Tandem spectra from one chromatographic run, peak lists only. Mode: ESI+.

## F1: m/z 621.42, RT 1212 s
# m/z (Th)	relative abundance
602.7953	100
585.1873	47
563.6385	45
449.0180	32
488.4524	25
417.3510	25
523.0557	24
493.2318	23
355.6569	17
391.0868	16
437.2802	16
604.3612	16
304.0300	14
414.0574	9
302.1126	9
387.3656	8
321.2500	5
529.2500	4

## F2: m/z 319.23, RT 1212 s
# m/z (Th)	relative abundance
301.1059	100
273.2659	31
283.1713	27
287.2306	13
255.0403	13
261.0703	12
265.0982	10
235.1390	8
302.2428	6
271.0851	6
190.8952	6
147.1549	5
207.2496	4
291.0968	4
183.2112	4
121.0096	4
236.1638	3
239.2809	3
259.2914	3
159.1923	3
195.1149	2
190.2057	2

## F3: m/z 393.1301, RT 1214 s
# m/z (Th)	relative abundance
375.1606	100
268.2153	24
335.2403	23
333.3976	18
357.2317	16
216.2201	13
349.1893	12
263.0745	12
203.2303	9
177.1704	9
120.0690	9
374.4540	8
258.2837	8
369.7015	7
309.0318	6
321.1938	5
208.8591	5
155.1068	4
328.1148	4
362.7883	3
332.1667	2

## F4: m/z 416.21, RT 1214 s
# m/z (Th)	relative abundance
370.9638	100
366.3777	37
372.3041	31
299.9679	24
373.0510	23
195.0929	22
370.3121	20
352.9992	19
188.9393	19
242.9234	18
356.2481	16
381.4161	16
379.3377	15
352.3245	15
177.0004	14
331.9795	14
380.1125	11
298.3667	11
399.2031	11
286.7003	10
288.2507	10
222.1164	9

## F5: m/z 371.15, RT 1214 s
# m/z (Th)	relative abundance
246.0626	100
339.1517	88
353.0627	32
321.1236	21
335.0896	10
357.1420	9
327.3324	8
207.2628	5
245.0738	5
314.9818	5
325.3745	4
352.1557	3
283.1296	3
205.0005	3
328.2249	2
311.8636	2
199.2393	2
292.9756	2
310.2240	2
141.1383	2
288.8929	2
261.0629	2

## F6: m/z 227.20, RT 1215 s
# m/z (Th)	relative abundance
209.1801	100
191.1284	29
184.9150	10
158.8891	10
182.9843	9
157.0495	6
170.8473	5
142.9976	5
153.1556	3
139.1827	3
134.9218	3
113.1386	3
85.0266	3
149.0932	3
180.8558	3
195.0729	2
210.0805	2
168.1145	2
86.1093	2
98.8615	2
177.7802	2
125.9194	1

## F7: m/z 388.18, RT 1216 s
# m/z (Th)	relative abundance
371.0098	100
370.1962	24
339.0708	16
332.2896	10
321.0465	8
244.9913	7
353.0863	6
295.2765	6
329.1350	4
326.2570	3
217.0680	3
292.0931	3
301.1476	3
342.8312	3
331.2355	2
293.8246	2
342.1278	2
215.1107	1
201.0833	1
334.9555	1
133.0399	1

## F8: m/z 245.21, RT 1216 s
# m/z (Th)	relative abundance
227.1248	100
201.0791	76
185.1393	66
212.9894	61
173.1748	33
202.0415	26
218.0718	23
171.1529	21
228.2607	20
156.9818	16
187.0810	15
230.2563	15
149.0063	14
195.0535	11
189.8897	7
85.9167	4
117.0000	3

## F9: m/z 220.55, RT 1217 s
# m/z (Th)	relative abundance
203.0298	100
202.0119	100
161.1330	29
178.0350	27
174.9906	16
204.0045	16
190.1261	11
116.0958	10
137.0300	7
191.9556	7
162.1171	6
120.8678	4
110.1115	4
190.8672	4
146.9551	3
100.0833	1
193.1667	1

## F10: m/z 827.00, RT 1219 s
# m/z (Th)	relative abundance
809.4507	100
748.5752	68
758.8190	35
792.2895	23
543.1721	19
749.5834	5

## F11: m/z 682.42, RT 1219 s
# m/z (Th)	relative abundance
646.4037	100
563.4059	70
665.3928	50
307.0545	45
653.0515	35
609.0580	29
562.2512	20
441.7122	16
645.4760	14
619.5000	5

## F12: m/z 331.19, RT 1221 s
# m/z (Th)	relative abundance
313.1418	100
285.2572	14
271.1782	13
213.8759	9
267.0565	8
314.0255	7
126.8340	7
225.2597	6
281.2429	6
218.0971	5
254.1504	5
274.3311	4
237.9910	4
239.2089	4
192.1459	4
201.2478	3
244.8721	3
241.2383	3
303.2877	3
253.1919	2
277.3029	2
176.1101	2

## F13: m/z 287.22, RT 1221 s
# m/z (Th)	relative abundance
269.0709	100
229.1250	18
201.1973	16
258.9305	16
241.9835	12
227.0993	11
241.0491	9
228.0440	9
243.2447	8
257.1698	7
167.1524	7
232.0825	7
212.9703	6
188.1169	5
225.1807	5
186.9845	5
188.9335	4
244.0075	4
123.1188	4
149.0154	4
216.1936	4
159.9462	3

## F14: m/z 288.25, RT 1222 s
# m/z (Th)	relative abundance
106.0522	100
270.2469	56
216.0784	29
271.1959	15
189.9991	15
260.2032	14
256.1056	13
214.1448	11
188.0144	11
87.9582	9
230.2307	8
209.0634	8
217.1357	8
243.2552	7
227.8491	7
173.1817	7
273.9503	5
229.0020	5
177.0447	4
249.8759	3
211.8634	3
206.0522	3

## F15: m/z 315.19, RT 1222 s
# m/z (Th)	relative abundance
297.1625	100
273.2850	23
286.9887	22
255.1732	19
298.2533	16
178.8868	15
241.2523	13
251.2471	12
259.2192	12
188.1378	11
258.0920	10
213.1740	10
175.0757	8
246.2014	7
191.1098	6
222.9579	6
157.2046	3

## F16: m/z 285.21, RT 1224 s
# m/z (Th)	relative abundance
267.1330	100
225.0305	20
191.2099	19
189.0411	15
239.1582	15
207.1398	11
257.0739	10
243.2259	10
199.9969	8
213.0777	7
221.2801	7
223.0598	6
249.1740	6
271.0277	6
197.9935	6
129.9892	6
217.0781	5
230.9677	5
268.0384	5
91.0355	3
196.8046	3
227.2196	3

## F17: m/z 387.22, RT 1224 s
# m/z (Th)	relative abundance
369.0600	100
355.1381	44
289.1092	36
357.2997	33
359.3066	29
306.7923	20
262.3219	20
309.1984	16
260.9596	12
286.1136	7
342.1238	6
245.2500	3
343.3333	3
341.2500	3

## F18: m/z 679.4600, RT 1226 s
# m/z (Th)	relative abundance
660.9989	100
661.5211	73
648.4001	28
551.1597	25
643.2799	21
255.2087	18
461.3289	16
403.2876	15
348.1980	11
632.6198	11
542.9167	3

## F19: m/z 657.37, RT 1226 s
# m/z (Th)	relative abundance
639.5302	100
490.1975	78
640.2425	70
570.2359	61
589.5262	48
357.3162	48
453.1830	42
335.2841	29
421.9268	27
621.1559	27
560.2430	26
395.2641	25
597.1216	18
596.2980	16
345.1173	16
530.1981	14
461.3564	13
485.2161	13
611.1376	12
543.4617	12
588.6331	9
638.5834	7

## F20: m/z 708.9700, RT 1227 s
# m/z (Th)	relative abundance
672.9185	100
497.1862	56
640.6458	48
664.5375	42
690.4557	37
665.4054	30
589.5274	25
371.0833	9

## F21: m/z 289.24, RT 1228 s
# m/z (Th)	relative abundance
271.0313	100
106.0977	11
228.1466	8
243.2097	8
225.0473	7
253.1075	6
227.2401	3
216.9445	3
230.1055	2
258.9017	2
272.2226	2
218.2092	2
171.1035	2
87.9891	2
106.8808	2
177.9873	2
115.9058	1
229.1398	1
246.8676	1
248.0004	1

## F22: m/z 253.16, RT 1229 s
# m/z (Th)	relative abundance
203.1057	100
235.2203	98
191.0698	71
207.0663	61
177.0958	55
146.9767	44
161.0986	30
201.2080	27
163.0329	27
137.1767	25
124.9259	23
180.9576	23
211.0748	22
121.0752	22
197.0431	21
182.9963	21
100.9371	19
104.9807	18
76.9531	17
113.0399	17
108.9872	16
209.2466	16

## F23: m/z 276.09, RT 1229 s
# m/z (Th)	relative abundance
276.0877	100
231.2573	34
258.0545	33
248.2475	25
244.9741	25
202.1809	18
163.1143	16
174.1659	13
259.3133	13
255.9531	11
213.0291	8
164.1727	7
232.0489	7
138.9478	6
204.1225	6
193.9473	5
261.1917	5
217.1431	4
180.1234	4
208.1266	4
179.2024	3
229.2500	2

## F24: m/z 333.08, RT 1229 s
# m/z (Th)	relative abundance
315.1210	100
297.1892	21
314.3815	20
287.3355	17
305.0911	16
269.1122	14
253.1326	10
274.1584	8
175.2249	7
170.9919	6
187.0358	6
239.1057	6
233.0341	6
254.0341	6
209.2305	5
218.9907	5
249.9988	5
272.2404	4

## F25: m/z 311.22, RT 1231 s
# m/z (Th)	relative abundance
293.0198	100
275.0448	45
252.9065	22
255.2248	21
175.0824	19
250.9766	14
269.0550	14
294.1139	10
256.2852	9
238.1098	8
185.1540	8
249.2969	7
118.8660	6
232.2760	6
193.2000	6
265.9422	6
252.1167	5
233.2187	5
209.1352	4
200.1189	4
282.7782	4
181.8725	3

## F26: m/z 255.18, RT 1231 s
# m/z (Th)	relative abundance
205.0663	100
237.0914	73
151.0335	53
199.2012	35
149.0528	20
113.1065	18
255.1837	17
135.0510	15
95.0606	14
136.9955	13
211.1796	12
184.9469	11
191.1141	10
127.0213	10
154.0476	9
90.9494	8
109.0714	7
183.0703	7
114.8968	7
163.1035	7
238.0782	7
147.1171	6

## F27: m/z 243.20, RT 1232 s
# m/z (Th)	relative abundance
225.0381	100
197.1308	9
188.2248	8
107.0317	7
179.1433	6
213.1614	5
214.9430	4
111.1450	3
202.9579	3
173.1185	3
229.2000	3
198.1961	2
165.0308	2
168.0317	2
200.0833	1

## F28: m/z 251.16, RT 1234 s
# m/z (Th)	relative abundance
182.0250	100
181.0284	11
233.1715	8
195.1164	7
190.9723	3
215.1234	3
163.1291	3
204.9376	1
121.0367	1
173.2085	1
201.1558	1
234.1728	1
209.2386	1

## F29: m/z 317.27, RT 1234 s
# m/z (Th)	relative abundance
299.1086	100
189.1641	13
235.1680	8
286.1720	7
217.0259	6
263.1456	4
253.0975	4
251.2015	4
243.1881	3
260.3175	2
175.1981	2
242.1548	2
272.1376	2
197.2439	2
187.9474	1
110.9121	1
211.2168	1

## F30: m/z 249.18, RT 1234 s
# m/z (Th)	relative abundance
231.1716	100
177.2004	20
221.2134	14
213.0421	12
203.1264	11
220.1477	10
185.1428	9
191.0850	8
189.9099	7
206.9898	7
217.2365	6
162.1996	6
175.2077	6
232.0642	5
195.0724	5
189.0965	4
110.0250	4
192.9618	3
122.9466	3
162.8845	3
204.0433	3
171.0296	2

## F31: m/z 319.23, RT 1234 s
# m/z (Th)	relative abundance
301.1215	100
273.0795	23
283.2119	12
165.0668	11
302.1625	10
206.9982	8
245.2653	7
216.8743	7
159.1453	7
265.3199	7
258.9729	6
242.8182	5
257.0652	4
261.1994	4
173.0038	2
108.9561	2
137.0308	2
161.0877	2
289.2137	2
191.1155	2
148.9633	1

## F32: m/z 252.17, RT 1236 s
# m/z (Th)	relative abundance
182.0164	100
183.0711	74
195.9830	32
181.1092	11
234.2943	8
195.0334	7
153.1025	4
150.0742	4
191.1492	4
208.2609	3
217.1386	3
206.2170	3
192.9863	3
225.2018	3
163.1519	2
76.9331	2
187.9488	2
160.1557	2
91.1105	1
235.0702	1
210.1184	1
184.0468	1

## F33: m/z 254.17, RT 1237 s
# m/z (Th)	relative abundance
236.1152	100
164.1678	49
235.1501	33
149.1738	33
183.9272	29
142.9609	27
213.1751	21
196.1564	18
122.1401	17
194.0885	17
203.2548	16
183.1652	16
85.0035	14
138.0944	13
206.1141	12
158.1574	12
136.8396	11
135.0886	11
240.1621	10
87.9432	10
170.1523	10
153.8674	9

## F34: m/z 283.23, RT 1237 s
# m/z (Th)	relative abundance
265.1350	100
255.1873	16
266.0906	16
268.2364	15
241.1185	13
197.1555	13
236.9397	9
179.2255	7
173.1193	6
161.0270	5
256.3017	5
191.2009	5
222.9528	4
138.9488	4
170.2003	4
132.9892	3
195.1103	3
107.0378	3
251.1944	3
224.9511	3
198.0752	3
213.9699	3

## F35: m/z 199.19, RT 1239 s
# m/z (Th)	relative abundance
149.1773	100
157.1115	79
140.0919	77
97.0427	62
184.0885	61
110.0422	44
70.0478	37
111.0795	33
100.9691	30
80.9476	22
97.9401	21
153.9673	19
86.0833	12
74.0833	11
96.0833	8
108.0833	6

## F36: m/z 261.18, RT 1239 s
# m/z (Th)	relative abundance
185.0270	100
242.9575	59
198.1354	33
138.1300	33
219.2620	27
196.8751	23
97.9501	20
217.1790	18
247.0346	13
225.0672	13
178.9983	13
126.1055	13
243.8293	13
210.9359	12
215.0012	11
246.2310	10
188.1779	10
187.0685	9
181.0621	9
120.8779	8
205.0391	8
228.2487	7

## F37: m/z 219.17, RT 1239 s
# m/z (Th)	relative abundance
203.0844	100
177.1947	13
201.0054	10
202.0122	8
205.2520	4
174.0969	3
161.0352	3
133.0878	3
189.0860	2
121.0300	2
175.0742	2
147.0397	2
175.9584	2
82.9441	2
164.1702	2
148.1316	2
108.8861	1
163.0280	1
145.1065	1
191.0417	1

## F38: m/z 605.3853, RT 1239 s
# m/z (Th)	relative abundance
545.3188	100
546.5710	45
545.9747	39
533.0596	28
435.9583	24
543.6831	22
587.9641	22
578.6177	22
430.3336	22
587.0220	22
460.2462	20
250.8802	20
558.9453	20
526.1830	16
559.9034	14
531.4557	13
285.3341	12
576.4770	11
525.4423	11
523.2546	10
472.0434	9
541.0399	8

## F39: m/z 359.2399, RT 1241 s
# m/z (Th)	relative abundance
359.2368	100
341.1458	13
315.2573	7
313.2260	7
316.9445	7
342.3574	6
341.7517	4
301.1322	3
285.9885	3
331.9951	3
296.0024	2
323.2803	2
218.8917	2
320.8875	2
175.0020	2
185.0096	2
190.2041	2
303.1657	2
329.0710	2
298.1946	1
226.2745	1
302.1934	1

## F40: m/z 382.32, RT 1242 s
# m/z (Th)	relative abundance
326.1555	100
364.1080	88
365.2267	86
346.1836	81
338.3573	51
302.0988	42
350.2513	34
324.2498	31
337.2271	30
354.0377	28
174.9116	28
340.8242	24
295.1161	13
166.1195	12
302.9531	9
254.1667	9
267.2500	6

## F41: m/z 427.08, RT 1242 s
# m/z (Th)	relative abundance
409.1794	100
318.1504	74
371.1367	70
408.1731	66
305.1632	53
367.1277	45
394.9671	43
386.1734	38
369.1415	37
381.2629	35
172.1155	25
390.9203	24
245.0316	24
267.1128	19
279.1192	17
295.0423	17
272.9462	15
310.3668	15
252.8856	13
203.9731	12
293.1168	12
380.1345	11

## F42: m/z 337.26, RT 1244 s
# m/z (Th)	relative abundance
318.9282	100
259.2505	43
277.2408	34
172.9814	29
305.2182	28
220.9423	26
291.9393	25
299.2483	23
255.2469	22
278.9953	21
244.2558	20
161.0362	18
257.1950	14
241.1535	13
291.2908	12
320.1641	11
175.1258	11
249.1140	9
306.9611	9
293.1450	7
200.1883	7
265.1165	6

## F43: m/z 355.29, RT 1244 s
# m/z (Th)	relative abundance
337.0312	100
174.7893	66
338.3045	56
103.0760	49
175.8546	44
261.2404	22
293.1741	18
104.1347	17
323.2462	17
267.0306	15
328.2698	15
189.1387	13
266.1192	13
297.1748	13
167.1661	12
319.0053	12
337.7403	12
232.0621	10
311.2827	10
182.1127	9
118.9601	9
309.9957	8

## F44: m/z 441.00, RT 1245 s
# m/z (Th)	relative abundance
423.2723	100
422.2888	89
369.1752	34
318.2924	28
397.2477	23
380.2188	22
357.1640	22
405.4383	20
424.1393	18
273.0658	17
340.2825	17
414.8403	15
412.1651	14
253.3151	13
396.7031	12
192.1635	12
319.3438	11
179.9969	11
248.2814	10
224.8791	10
333.3751	9
279.2026	9

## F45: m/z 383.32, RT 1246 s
# m/z (Th)	relative abundance
365.1949	100
321.3667	58
169.1091	52
347.3604	40
296.3023	40
252.8826	33
284.9999	30
203.0918	28
339.1476	27
337.9029	24
252.0284	13
330.1960	10
329.2720	9
314.3684	7
327.3876	7
237.1985	6
175.9513	6
318.3333	4
312.0833	3
293.2500	2

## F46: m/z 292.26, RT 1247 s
# m/z (Th)	relative abundance
274.2206	100
279.8963	52
198.1979	24
250.2179	22
218.7642	20
247.2598	17
204.8964	15
249.2935	15
224.2277	13
209.1615	11
232.1233	11
234.1158	10
248.0147	9
220.1566	9
100.1135	8
170.8703	7
211.1179	5
278.1266	5
257.0526	5
128.1119	4
185.8653	4
277.2827	4

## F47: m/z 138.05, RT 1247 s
# m/z (Th)	relative abundance
95.9910	100
97.0799	86
109.0070	81
109.9726	40
115.0000	17

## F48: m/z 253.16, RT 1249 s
# m/z (Th)	relative abundance
203.1152	100
235.1692	67
101.0841	34
204.2115	25
161.0454	14
149.1664	14
196.9706	12
174.8186	12
207.1772	11
193.1121	9
236.1362	8
179.9883	7
211.1036	6
125.1650	6
116.9564	6
209.0994	6
121.1494	6
177.1167	6
191.2246	5
141.1795	5
234.1415	5
134.9927	4

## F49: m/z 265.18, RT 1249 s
# m/z (Th)	relative abundance
247.1208	100
191.1456	92
209.1009	86
134.9959	58
148.9406	57
250.3038	18
229.2847	17
185.0434	16
234.2853	14
219.0910	14
195.0795	12
151.1606	7
179.1521	7
189.9227	7
219.9426	6
137.0864	6
220.9945	6
193.0767	6
163.0990	6
182.8336	5
99.0119	3
112.0318	3

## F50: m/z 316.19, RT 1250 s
# m/z (Th)	relative abundance
232.1178	100
298.1530	38
270.0680	20
186.0645	9
215.2208	5
299.0788	4
286.0576	3
156.9898	3
229.2185	3
223.9906	2
271.0520	2
143.1662	2
256.1147	2
235.8208	1
242.1483	1
168.0711	1

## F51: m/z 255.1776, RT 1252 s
# m/z (Th)	relative abundance
205.1824	100
151.0559	33
149.1231	29
237.2175	22
116.9038	19
135.0008	13
95.0933	12
123.0113	11
181.1448	10
167.1307	9
195.1051	9
137.0277	8
163.0807	7
165.1135	7
199.1439	6
203.0417	5
104.9059	5
185.1296	5
110.9942	5
210.9904	5
219.0887	4
81.0573	4

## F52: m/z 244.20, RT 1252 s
# m/z (Th)	relative abundance
225.9361	100
202.0112	17
208.2141	14
213.1156	7
186.0797	7
216.1050	6
162.8100	5
145.8539	5
86.8711	4
201.0308	3
217.1686	3
198.9449	3
200.2113	3
198.0331	2
187.7758	2

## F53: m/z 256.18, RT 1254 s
# m/z (Th)	relative abundance
206.1473	100
238.0629	51
166.1450	34
205.1400	29
186.1686	20
210.2250	18
151.9283	13
114.0881	13
168.1750	11
104.9820	11
108.9780	11
117.1183	11
149.1606	10
151.0787	10
164.1237	10
164.9064	8
87.9969	8
213.9475	8
229.1725	7
136.0837	6
78.0356	6
121.1268	5

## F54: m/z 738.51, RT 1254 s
# m/z (Th)	relative abundance
323.2353	100
694.2231	77
494.8682	76
695.1406	70
505.2196	25

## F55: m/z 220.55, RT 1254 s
# m/z (Th)	relative abundance
202.9878	100
202.2095	59
176.2173	56
203.9874	24
161.1965	21
139.9541	14
82.0282	8
135.9648	6
152.8766	6
179.0542	6
188.2270	5
163.1907	5
96.8588	4
164.1386	4
177.1357	4
189.0833	2
189.8333	2
191.8333	2
111.0000	2
148.0833	2
150.0833	1

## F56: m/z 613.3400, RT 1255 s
# m/z (Th)	relative abundance
569.2818	100
243.1149	71
468.0695	66
595.3292	64
596.1326	54
594.5873	32
342.9435	19
553.0416	15
283.0318	13
567.1667	7

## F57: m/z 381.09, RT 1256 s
# m/z (Th)	relative abundance
363.0513	100
279.0114	33
345.3078	25
309.1056	20
306.7569	18
334.9723	18
280.2434	16
238.9894	14
298.2299	14
321.3379	11
252.0988	11
246.2805	11
182.9699	10
282.8735	8
317.1387	7
337.1688	7
227.9541	5
188.7818	4
154.8714	4
271.1992	3
226.0362	3
254.2118	2

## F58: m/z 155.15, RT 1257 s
# m/z (Th)	relative abundance
73.0398	100
113.8934	18
137.1428	14
137.9578	7
127.1582	7

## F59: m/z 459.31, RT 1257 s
# m/z (Th)	relative abundance
441.4244	100
311.1717	90
403.9548	68
415.0621	63
440.7141	62
429.1364	61
430.9964	50
403.4025	43
379.1552	40
401.3094	39
313.3407	33
385.4535	32
359.8741	28
214.8657	23
314.2963	22
253.0466	22
332.0506	20
239.1953	20
306.1996	17
298.9701	17
383.1238	16
394.7203	16

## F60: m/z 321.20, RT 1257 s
# m/z (Th)	relative abundance
303.1160	100
285.2646	16
275.3060	10
261.2627	8
215.2569	5
294.0567	5
293.2219	5
265.1833	5
211.0405	4
192.9845	4
248.9121	3
246.1195	3
134.8225	3
303.9101	3
137.0439	2
289.0731	2
179.1155	2
233.0954	2
259.8727	2
306.2182	1
183.0408	1
140.9457	1

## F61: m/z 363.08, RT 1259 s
# m/z (Th)	relative abundance
345.1477	100
344.2784	37
307.2300	25
218.0847	20
318.1706	17
189.2435	15
211.1375	11
167.0058	10
297.2483	8
161.1849	8
319.2231	8
199.1040	8
203.2552	8
274.1149	7
321.1801	6
217.2406	5
286.9426	5
320.1233	4
158.1420	4
221.1245	4
303.2997	4
209.1101	3

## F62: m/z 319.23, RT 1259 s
# m/z (Th)	relative abundance
301.1568	100
272.9074	23
260.1170	21
302.2094	19
209.2128	17
191.1529	13
174.9954	12
291.0136	10
217.1663	7
287.2006	6
185.1938	6
282.9579	6
227.2585	5
213.0874	5
94.9186	4
272.0784	4
234.8699	4
199.1088	3
205.8885	3
115.1129	3
259.0352	3
261.0280	3

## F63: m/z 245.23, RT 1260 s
# m/z (Th)	relative abundance
227.1055	100
215.1268	28
217.1399	25
230.1795	18
213.1918	14
231.0130	11
229.0824	10
218.1142	9
164.9981	8
173.1116	6
186.1138	5
177.1246	5
149.1095	5
175.1125	4
159.0559	4
202.9449	3
113.9167	2
158.0833	1

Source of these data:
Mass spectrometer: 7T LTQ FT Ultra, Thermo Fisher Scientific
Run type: pooled QC
Method: reverse phase LC, positive ESI, FT-ICR
Title: MetaboLights MTBLS281 - GNPS Sponge exhalent seawater contains a unique chemical profile of dissolved organic matter
Repository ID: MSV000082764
